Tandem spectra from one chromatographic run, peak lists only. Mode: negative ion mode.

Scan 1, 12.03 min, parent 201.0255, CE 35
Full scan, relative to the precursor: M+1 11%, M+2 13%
m/z              интенсивность
50.9499          155
53.0489          172
59.0135          999
64.9223          135
75.9338          159
78.9251          165
79.0838          153
93.0535          154

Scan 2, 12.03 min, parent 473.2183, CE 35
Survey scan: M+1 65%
m/z              интенсивность
59.0135          999
103.9804         132
133.9180         101
150.0061         163
202.9421         126
321.1342         105
356.0887         101

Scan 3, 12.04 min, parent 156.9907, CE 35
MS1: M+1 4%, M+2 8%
m/z              интенсивность
59.0135          999

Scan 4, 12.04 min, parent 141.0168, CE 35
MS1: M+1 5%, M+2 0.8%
m/z              интенсивность
59.0135          999
78.9184          11

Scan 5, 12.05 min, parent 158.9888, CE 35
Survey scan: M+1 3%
m/z              интенсивность
59.0135          999
60.0167          25
60.9926          18
61.0177          45
83.8916          16

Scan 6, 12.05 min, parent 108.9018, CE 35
m/z              интенсивность
61.1832          894
61.4879          879
64.1784          805
67.0297          999

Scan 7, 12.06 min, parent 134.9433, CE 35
m/z              интенсивность
59.0134          999
60.9113          509
113.1173         474

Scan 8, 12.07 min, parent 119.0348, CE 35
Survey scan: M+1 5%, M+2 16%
m/z              интенсивность
59.0135          999

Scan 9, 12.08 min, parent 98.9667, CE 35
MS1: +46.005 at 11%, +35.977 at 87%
m/z              интенсивность
59.0134          475
60.9926          999
69.0779          203
93.9536          245

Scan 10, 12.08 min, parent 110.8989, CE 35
m/z              интенсивность
70.9395          972
78.9819          999
81.8675          860

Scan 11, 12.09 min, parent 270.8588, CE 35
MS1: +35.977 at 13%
m/z              интенсивность
56.9962          698
59.0134          999
103.8899         651
116.9720         720
188.1876         689
265.1354         725

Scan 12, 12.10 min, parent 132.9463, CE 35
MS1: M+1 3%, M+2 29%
m/z              интенсивность
51.8408          149
59.0135          999
71.0134          218
106.5279         188
109.6797         175
115.0031         181
127.6479         149

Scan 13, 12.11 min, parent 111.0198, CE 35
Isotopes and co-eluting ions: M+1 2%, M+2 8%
m/z              интенсивность
89.0899          269
95.8828          299
95.9744          262
111.0195         999

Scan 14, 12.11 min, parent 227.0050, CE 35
m/z              интенсивность
59.0135          999
148.9724         119
166.9832         283
193.1622         63

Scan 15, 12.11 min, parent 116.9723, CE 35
m/z              интенсивность
51.0919          370
53.3861          380
59.0135          999
65.3287          490
65.6814          387
67.0962          398
85.7804          377
88.8343          462
104.2324         502
113.1198         395

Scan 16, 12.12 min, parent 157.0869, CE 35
m/z              интенсивность
59.0135          999

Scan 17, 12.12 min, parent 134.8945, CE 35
m/z              интенсивность
59.0134          681
84.0111          310
99.9253          433
107.0358         539
122.0269         281
134.8940         999

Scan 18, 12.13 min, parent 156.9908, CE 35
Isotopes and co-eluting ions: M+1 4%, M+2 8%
m/z              интенсивность
59.0135          999

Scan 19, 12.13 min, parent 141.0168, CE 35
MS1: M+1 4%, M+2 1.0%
m/z              интенсивность
59.0135          999
78.9185          14

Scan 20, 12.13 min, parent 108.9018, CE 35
m/z              интенсивность
51.8746          999
55.0646          917
57.3863          859
71.4005          900
79.3214          912
104.8754         994

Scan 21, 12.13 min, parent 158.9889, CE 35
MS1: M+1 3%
m/z              интенсивность
59.0135          999
60.0167          29
60.9928          20
61.0176          52
94.0054          19
120.1238         15
132.8910         17

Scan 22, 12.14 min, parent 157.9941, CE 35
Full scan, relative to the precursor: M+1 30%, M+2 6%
m/z              интенсивность
59.0135          999
60.0169          291
69.9121          16
95.9748          17
142.9226         19

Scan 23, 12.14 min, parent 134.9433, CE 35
m/z              интенсивность
59.0134          999
82.0307          362
84.0688          359
99.9254          314
105.1081         345

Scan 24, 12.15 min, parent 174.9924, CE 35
m/z              интенсивность
57.8548          195
59.0135          999
62.4882          157
65.1775          161
69.1753          178
75.6085          190
94.4783          165
114.4557         177
149.9756         169
155.2511         179
161.1767         173

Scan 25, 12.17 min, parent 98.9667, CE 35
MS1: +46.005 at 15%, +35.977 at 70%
m/z              интенсивность
59.0134          460
60.9926          999
80.0483          278
92.9568          267

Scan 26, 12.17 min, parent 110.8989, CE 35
m/z              интенсивность
51.0902          913
69.8240          999
70.8318          907
85.4573          896
92.6937          838
92.8462          864
95.7537          872

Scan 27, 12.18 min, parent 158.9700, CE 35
m/z              интенсивность
59.0135          999
60.0168          47
60.9927          17
61.0177          47

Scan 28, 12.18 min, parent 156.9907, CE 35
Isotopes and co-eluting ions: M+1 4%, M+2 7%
m/z              интенсивность
59.0135          999

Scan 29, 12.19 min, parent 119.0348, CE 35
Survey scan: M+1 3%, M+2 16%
m/z              интенсивность
59.0135          999

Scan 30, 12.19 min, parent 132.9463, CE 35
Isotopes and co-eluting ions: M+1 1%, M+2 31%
m/z              интенсивность
58.7533          148
59.0135          999
61.3691          126
62.6782          125
71.0133          227
80.2354          141
95.4127          116
99.3241          129
103.9950         124
107.6958         132
109.2348         125
123.3484         124

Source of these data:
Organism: Vibrio cholerae
Instrument: Thermo Fusion Orbitrap
Method: hilic neg
Material: bacterial cells
Strain: N16961 background
This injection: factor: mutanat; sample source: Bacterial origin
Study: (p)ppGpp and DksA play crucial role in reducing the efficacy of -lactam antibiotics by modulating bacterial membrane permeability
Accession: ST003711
